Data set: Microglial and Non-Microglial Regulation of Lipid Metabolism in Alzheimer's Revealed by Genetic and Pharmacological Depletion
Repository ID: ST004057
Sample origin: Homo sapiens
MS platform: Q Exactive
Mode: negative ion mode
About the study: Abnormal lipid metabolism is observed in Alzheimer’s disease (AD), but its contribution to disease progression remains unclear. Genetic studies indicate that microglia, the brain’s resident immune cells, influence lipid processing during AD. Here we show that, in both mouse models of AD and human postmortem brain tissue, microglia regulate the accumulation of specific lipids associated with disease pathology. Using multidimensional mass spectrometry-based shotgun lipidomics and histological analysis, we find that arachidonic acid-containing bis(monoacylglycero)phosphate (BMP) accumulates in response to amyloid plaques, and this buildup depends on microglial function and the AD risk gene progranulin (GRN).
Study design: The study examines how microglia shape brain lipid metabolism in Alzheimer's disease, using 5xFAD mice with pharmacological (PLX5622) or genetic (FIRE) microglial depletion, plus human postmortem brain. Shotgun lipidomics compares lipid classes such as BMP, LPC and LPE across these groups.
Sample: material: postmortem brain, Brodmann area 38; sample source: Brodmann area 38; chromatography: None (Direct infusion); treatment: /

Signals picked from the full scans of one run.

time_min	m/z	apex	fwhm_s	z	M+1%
0.30	771.424	2.9e4	2	-	-
0.30	728.554	2.8e4	6	-	-
0.30	902.595	2.5e4	6	-	-
0.30	977.779	2.0e4	8	-	-
0.30	766.389	2.0e4	3	-	-
0.30	557.316	1.9e4	4	-	-
0.30	981.510	1.7e4	5	-	-
0.31	820.542	5.9e4	5	1	44
0.31	905.650	5.6e4	4	-	-
0.31	766.509	5.6e4	5	1	38
0.31	802.532	5.6e4	4	-	-
0.31	914.631	5.5e4	4	1	65
0.31	769.495	5.4e4	3	-	-
0.31	772.543	5.2e4	13	1	39
0.31	603.507	5.2e4	4	-	-
0.31	711.472	5.1e4	13	-	-
0.31	786.559	5.1e4	10	-	-
0.31	778.531	5.1e4	4	-	-
0.31	748.494	4.8e4	4	-	-
0.31	900.615	4.6e4	3	-	-
0.31	801.540	4.4e4	18	-	-
0.31	776.516	4.1e4	8	-	-
0.31	879.598	3.6e4	4	-	-
0.31	929.540	3.2e4	7	-	-
0.31	752.552	2.9e4	13	-	-
0.31	889.555	2.7e4	4	-	-
0.31	855.496	2.6e4	3	-	-
0.31	701.525	2.5e4	4	-	-
0.31	849.503	2.3e4	7	-	-
0.31	559.467	2.3e4	5	-	-
0.31	593.124	2.3e4	10	-	-
0.31	718.459	2.3e4	8	-	-
0.31	629.541	2.3e4	16	-	-
0.31	679.401	1.8e4	4	-	-
0.31	724.494	1.4e4	3	-	-
0.32	617.867	3.2e4	5	-	-
0.32	671.460	1.9e4	14	-	-
0.33	747.472	4.7e4	4	-	-
0.33	560.243	2.2e4	5	-	-
0.33	852.528	1.8e4	5	-	-
0.33	562.259	1.4e4	5	-	-
0.34	565.278	2.7e4	4	-	-
0.34	734.465	2.7e4	4	-	-
0.34	634.366	2.5e4	10	-	-
0.34	713.304	1.9e4	5	-	-
0.34	759.495	1.2e4	4	-	-
0.34	600.526	1.1e4	4	-	-
0.38	595.381	6.1e4	4	2	52
0.38	806.490	6.0e4	7	-	-
0.38	556.312	5.9e4	8	-	-
0.38	908.633	5.7e4	15	-	-
0.38	835.559	5.5e4	6	-	-
0.38	558.061	5.3e4	4	-	-
0.38	826.509	5.0e4	8	-	-
0.38	714.491	4.9e4	9	-	-
0.38	860.535	4.5e4	17	-	-
0.38	803.535	4.2e4	8	-	-
0.38	779.535	4.2e4	6	-	-
0.38	806.563	4.0e4	6	-	-
0.38	678.398	3.6e4	9	-	-
0.38	678.459	3.5e4	5	-	-
0.38	699.472	3.5e4	8	-	-
0.38	918.826	3.5e4	7	-	-
0.38	751.521	3.3e4	9	-	-
0.38	714.392	2.6e4	15	-	-
0.38	771.424	2.5e4	4	-	-
0.38	608.314	2.4e4	12	-	-
0.38	921.842	2.0e4	9	-	-
0.38	581.868	2.0e4	6	-	-
0.38	732.307	1.9e4	4	-	-
0.38	970.931	1.8e4	6	-	-
0.38	572.293	1.6e4	3	-	-
0.39	593.868	5.2e4	8	-	-
0.39	797.542	5.0e4	7	-	-
0.39	798.530	5.0e4	5	-	-
0.39	582.277	3.7e4	4	-	-
0.39	710.966	3.6e4	5	-	-
0.39	630.372	3.5e4	7	-	-
0.39	700.494	3.4e4	5	-	-
0.39	823.560	3.0e4	15	-	-
0.39	875.604	2.5e4	8	-	-
0.39	882.504	2.2e4	9	-	-
0.39	977.779	1.9e4	4	-	-
0.41	794.526	6.0e4	7	-	-
0.41	803.556	5.3e4	6	-	-
0.41	760.981	5.0e4	8	-	-
0.41	664.341	5.0e4	8	-	-
0.41	772.520	4.0e4	4	-	-
0.41	744.511	3.9e4	7	-	-
0.41	715.320	3.8e4	10	-	-
0.41	592.860	3.8e4	6	-	-
0.41	790.496	3.6e4	3	-	-
0.41	735.289	3.5e4	7	-	-
0.41	830.527	3.3e4	13	-	-
0.41	618.875	3.1e4	7	-	-
0.41	661.540	2.7e4	8	-	-
0.41	788.575	2.6e4	9	-	-
0.41	811.562	2.5e4	9	-	-
0.41	827.512	2.4e4	9	-	-
0.41	864.495	2.3e4	10	-	-
0.41	817.496	2.1e4	3	-	-
0.41	724.444	2.1e4	9	-	-
0.42	599.495	5.9e4	7	-	-
0.42	761.989	5.2e4	10	-	-
0.42	769.528	4.7e4	7	-	-
0.42	918.655	4.0e4	8	-	-
0.42	570.212	4.0e4	15	-	-
0.42	818.481	3.9e4	8	-	-
0.42	840.525	3.6e4	4	-	-
0.42	710.463	3.3e4	6	-	-
0.42	991.519	3.1e4	2	-	-
0.42	581.366	2.9e4	12	-	-
0.42	553.289	2.8e4	6	-	-
0.42	823.576	2.3e4	8	-	-
0.42	601.491	2.1e4	5	-	-
0.43	681.467	4.3e4	8	-	-
0.43	781.513	2.9e4	6	-	-
0.43	889.555	2.8e4	4	-	-
0.43	981.509	2.6e4	6	-	-
0.43	914.495	2.4e4	7	-	-
0.43	849.504	2.2e4	8	-	-
0.43	773.546	2.0e4	10	-	-
0.43	951.524	1.7e4	6	-	-
0.43	878.490	1.6e4	5	-	-
0.44	658.377	5.2e4	4	-	-
0.44	711.974	5.0e4	10	-	-
0.44	560.243	3.2e4	4	-	-
0.44	588.274	3.0e4	8	-	-
0.44	713.304	2.7e4	5	-	-
0.44	674.398	2.0e4	6	-	-
0.44	696.366	1.5e4	6	-	-
0.45	713.989	5.8e4	16	1	49
0.45	792.548	5.7e4	8	1	54
0.45	876.616	5.3e4	9	-	-
0.45	780.524	4.2e4	6	-	-
0.45	589.180	4.2e4	9	-	-
0.45	602.314	3.7e4	4	-	-
0.45	804.548	3.6e4	8	-	-
0.45	956.560	3.5e4	7	-	-
0.45	902.594	3.5e4	6	-	-
0.45	862.601	3.4e4	8	-	-
0.45	726.365	3.3e4	12	-	-
0.45	587.496	3.3e4	14	-	-
0.45	782.490	3.2e4	3	-	-
0.45	565.514	3.1e4	2	-	-
0.45	950.524	2.7e4	7	-	-
0.45	905.510	2.6e4	7	-	-
0.45	785.509	2.6e4	6	-	-
0.45	792.509	2.4e4	6	-	-
0.45	770.498	2.3e4	10	-	-
0.45	699.973	2.1e4	3	-	-
0.45	734.465	2.1e4	4	-	-
0.45	732.476	2.0e4	9	-	-
0.45	684.581	2.0e4	13	-	-
0.45	798.558	2.0e4	4	-	-
0.45	728.553	1.9e4	7	-	-
0.45	596.466	1.9e4	2	-	-
0.45	604.860	1.6e4	3	-	-
0.46	747.974	5.8e4	3	-	-
0.46	807.494	5.2e4	13	-	-
0.46	604.357	5.0e4	6	-	-
0.46	786.559	3.8e4	2	-	-
0.46	722.464	3.1e4	12	-	-
0.46	645.336	2.2e4	9	-	-
0.46	854.575	2.1e4	4	-	-
0.46	701.525	2.1e4	16	-	-
0.46	756.510	1.8e4	5	-	-
0.46	603.246	1.8e4	7	-	-
0.46	759.494	1.5e4	8	-	-
0.47	641.344	1.3e4	4	-	-
0.48	678.356	1.6e4	4	-	-
0.48	580.860	1.4e4	2	-	-
0.49	740.480	1.6e4	6	-	-
0.50	863.649	2.0e4	5	-	-
0.50	686.851	1.5e4	5	-	-
0.52	739.375	1.7e4	8	-	-
0.52	781.513	1.2e4	2	-	-
0.52	993.535	1.2e4	5	-	-
0.53	718.459	1.7e4	7	-	-
0.54	771.424	9.5e3	3	-	-
0.55	578.269	4.5e4	11	-	-
0.55	752.507	1.8e4	5	-	-
0.55	753.291	1.8e4	4	-	-
0.55	968.934	1.5e4	4	-	-
0.55	724.426	1.4e4	4	-	-
0.55	807.566	1.4e4	4	-	-
0.55	740.421	1.3e4	4	-	-
0.55	737.437	1.3e4	4	-	-
0.55	763.545	1.2e4	5	-	-
0.55	560.058	1.1e4	6	-	-
0.55	852.496	1.1e4	3	-	-
0.56	678.457	1.7e4	3	-	-
0.56	861.634	1.6e4	4	-	-
0.56	581.094	1.5e4	8	-	-
0.57	804.531	2.2e4	11	1	56
0.58	671.459	1.3e4	11	-	-
0.58	872.833	1.1e4	5	-	-
0.58	601.491	1.0e4	4	-	-
0.58	581.868	1.8e4	6	-	-
0.58	847.545	1.4e4	10	-	-
0.58	889.554	1.3e4	5	-	-
0.58	696.366	1.3e4	7	-	-
0.58	558.309	1.2e4	4	-	-
0.60	678.457	2.7e4	6	-	-
0.60	795.437	1.7e4	24	-	-
0.60	868.596	1.5e4	3	-	-
0.60	805.551	1.3e4	6	-	-
0.60	717.464	1.2e4	4	-	-
0.61	636.345	1.9e4	6	-	-
0.61	793.592	1.7e4	8	-	-
0.61	728.553	1.7e4	5	-	-
0.61	741.008	1.6e4	6	-	-
0.61	864.495	1.6e4	6	-	-
0.61	855.494	1.6e4	8	-	-
0.61	845.559	1.6e4	8	-	-
0.61	558.327	1.5e4	13	-	-
0.61	732.307	1.4e4	4	-	-
0.63	695.407	1.6e4	12	-	-
0.64	786.559	3.2e4	10	-	-
0.64	820.557	2.4e4	9	-	-
0.64	827.555	2.1e4	7	-	-
0.64	643.428	2.1e4	7	-	-
0.64	901.618	2.0e4	6	-	-
0.64	767.512	2.0e4	5	-	-
0.64	767.558	1.8e4	6	-	-
0.64	679.355	1.8e4	4	-	-
0.64	737.438	1.7e4	3	-	-
0.64	931.510	1.7e4	3	-	-
0.64	768.506	1.6e4	4	-	-
0.64	902.537	1.6e4	4	-	-
0.64	759.494	1.5e4	7	-	-
0.64	634.366	1.5e4	7	-	-
0.64	629.541	1.4e4	3	-	-
0.64	783.530	1.4e4	5	-	-
0.64	792.509	1.6e4	12	-	-
0.64	915.579	1.5e4	5	-	-
0.64	686.851	1.4e4	9	-	-
0.64	932.468	1.4e4	7	-	-
0.65	772.519	2.0e4	5	-	-
0.65	745.551	1.3e4	4	-	-
0.65	569.126	1.1e4	5	-	-
0.66	574.309	1.7e4	8	-	-
0.66	922.649	1.4e4	4	-	-
0.68	752.507	1.9e4	6	-	-
0.68	645.336	1.5e4	4	-	-
0.68	826.932	1.5e4	3	-	-
0.69	773.486	1.7e4	4	-	-
0.69	872.529	1.5e4	8	-	-
0.72	650.361	1.2e4	6	-	-
0.73	788.574	1.5e4	3	-	-
0.73	643.428	1.4e4	4	-	-
0.73	576.783	1.3e4	12	-	-
0.73	589.328	1.1e4	4	-	-
0.74	860.934	1.7e4	9	-	-
0.74	569.078	1.4e4	4	-	-
0.74	578.296	1.3e4	5	-	-
0.74	968.935	1.2e4	4	-	-
0.74	588.488	1.2e4	3	-	-
0.78	640.341	5.7e4	3	-	-
0.78	830.527	4.9e4	3	1	42
0.78	759.511	4.7e4	3	-	-
0.78	744.548	4.7e4	2	-	-
0.78	771.528	4.6e4	3	-	-
0.78	617.365	4.4e4	3	2	68
0.78	880.489	4.1e4	3	1	51
0.78	871.527	4.0e4	4	-	-
0.78	758.490	4.0e4	3	-	-
0.78	933.526	2.9e4	8	-	-
0.78	855.494	2.9e4	5	-	-
0.78	701.524	2.5e4	4	-	-
0.78	684.581	1.9e4	7	-	-
0.78	572.293	1.9e4	14	-	-
0.78	740.479	1.9e4	6	-	-
0.78	572.330	1.7e4	12	-	-
0.78	581.095	1.5e4	3	-	-
0.78	774.500	1.5e4	8	-	-
0.79	687.289	5.9e4	3	-	-
0.79	955.556	5.9e4	3	1	47
0.79	551.185	5.9e4	2	-	-
0.79	769.495	5.7e4	3	-	-
0.79	586.226	5.6e4	3	-	-
0.79	747.472	5.5e4	3	-	-
0.79	821.527	5.5e4	3	-	-
0.79	798.529	5.4e4	3	-	-
0.79	795.510	5.3e4	2	-	-
0.79	822.555	5.2e4	5	-	-
0.79	600.489	5.1e4	3	-	-
0.79	816.526	5.0e4	5	-	-
0.79	820.541	4.9e4	2	-	-
0.79	846.542	4.9e4	3	1	42
0.79	806.563	4.8e4	2	1	53
0.79	805.494	4.8e4	5	-	-
0.79	578.269	4.8e4	3	-	-
0.79	580.358	4.6e4	3	-	-
0.79	742.532	4.6e4	4	-	-
0.79	772.542	4.5e4	3	-	-
0.79	840.525	4.5e4	3	-	-
0.79	644.834	4.5e4	4	2	85
0.79	711.974	4.5e4	3	-	-
0.79	593.231	4.4e4	3	-	-
0.79	977.540	4.4e4	3	-	-
0.79	900.615	4.4e4	3	-	-
0.79	710.462	4.4e4	3	2	118
0.79	804.547	4.3e4	3	1	54
0.79	723.490	4.3e4	3	-	-
0.79	683.495	4.3e4	3	-	-
0.79	674.361	4.2e4	3	-	-
0.79	604.357	4.1e4	8	-	-
0.79	556.299	4.0e4	3	-	-
0.79	882.502	4.0e4	3	-	-
0.79	720.853	3.9e4	3	-	-
0.79	588.325	3.8e4	3	-	-
0.79	790.496	3.7e4	3	-	-
0.79	570.212	3.6e4	3	-	-
0.79	660.547	3.6e4	4	-	-
0.79	563.330	3.6e4	5	-	-
0.79	686.851	3.6e4	3	-	-
0.79	577.436	3.5e4	4	-	-
0.79	569.266	3.5e4	4	-	-
0.79	709.364	3.4e4	8	-	-
0.79	576.442	3.4e4	4	-	-
0.79	586.345	3.4e4	3	-	-
0.79	795.565	3.4e4	3	-	-
0.79	645.444	3.4e4	4	-	-
0.79	862.645	3.4e4	4	-	-
0.79	565.278	3.4e4	4	-	-
0.79	634.330	3.4e4	3	-	-
0.79	936.929	3.3e4	4	-	-
0.79	681.467	3.3e4	10	-	-
0.79	650.397	3.3e4	4	-	-
0.79	552.268	3.3e4	4	-	-
0.79	661.540	3.2e4	4	-	-
0.79	664.342	3.2e4	4	-	-
0.79	652.058	3.2e4	4	-	-
0.79	776.516	3.2e4	13	-	-
0.79	553.289	3.1e4	3	-	-
0.79	734.966	3.1e4	2	-	-
0.79	818.481	3.0e4	4	-	-
0.79	847.637	3.0e4	8	-	-
0.79	901.537	3.0e4	4	-	-
0.79	751.521	3.0e4	3	-	-
0.79	582.277	2.9e4	4	-	-
0.79	992.915	2.9e4	4	-	-
0.79	716.516	2.9e4	4	-	-
0.79	699.471	2.9e4	7	-	-
0.79	651.382	2.8e4	7	-	-
0.79	785.509	2.8e4	10	-	-
0.79	603.266	2.7e4	16	-	-
0.79	698.464	2.7e4	8	-	-
0.79	679.354	2.6e4	5	-	-
0.79	627.554	2.6e4	4	-	-
0.79	718.459	2.6e4	6	-	-
0.79	658.439	2.5e4	4	-	-
0.79	930.490	2.4e4	3	-	-
0.79	581.868	2.4e4	5	-	-
0.79	765.303	2.4e4	7	-	-
0.79	629.541	2.3e4	2	-	-
0.79	792.509	2.3e4	5	-	-
0.79	889.571	2.3e4	18	-	-
0.79	932.467	2.3e4	6	-	-
0.79	800.515	2.2e4	4	-	-
0.79	608.314	2.2e4	6	-	-
0.79	781.513	2.1e4	10	-	-
0.79	712.435	2.0e4	6	-	-
0.79	856.529	2.0e4	4	-	-
0.79	700.980	2.0e4	4	-	-
0.79	636.345	2.0e4	5	-	-
0.79	569.126	1.8e4	4	-	-
0.80	755.535	3.7e4	4	-	-
0.80	844.556	3.6e4	10	-	-
0.80	587.366	3.1e4	3	-	-
0.80	823.576	3.0e4	8	-	-
0.80	665.434	3.0e4	18	-	-
0.80	943.795	2.7e4	13	-	-
0.80	603.123	2.6e4	3	-	-
0.80	841.494	2.2e4	7	-	-
0.84	845.638	1.8e4	4	-	-
0.84	863.649	1.6e4	4	-	-
0.85	715.468	5.1e4	15	-	-
0.85	786.559	4.8e4	5	-	-
0.85	862.601	3.7e4	5	-	-
0.85	618.875	2.6e4	3	-	-
0.85	581.509	2.6e4	2	-	-
0.85	732.476	2.5e4	3	-	-
0.85	889.555	2.4e4	5	-	-
0.86	761.989	6.0e4	9	-	-
0.86	807.494	5.8e4	7	-	-
0.86	803.556	5.7e4	4	-	-
0.86	749.527	5.7e4	8	-	-
0.86	586.491	5.6e4	7	-	-
0.86	764.517	5.6e4	13	-	-
0.86	771.511	4.8e4	14	-	-
0.86	949.520	4.8e4	8	-	-
0.86	650.061	4.8e4	7	-	-
0.86	620.915	4.3e4	4	-	-
0.86	594.876	4.3e4	7	-	-
0.86	745.496	4.2e4	5	-	-
0.86	974.822	4.1e4	5	-	-
0.86	874.600	4.1e4	5	1	48
0.86	587.366	4.0e4	3	-	-
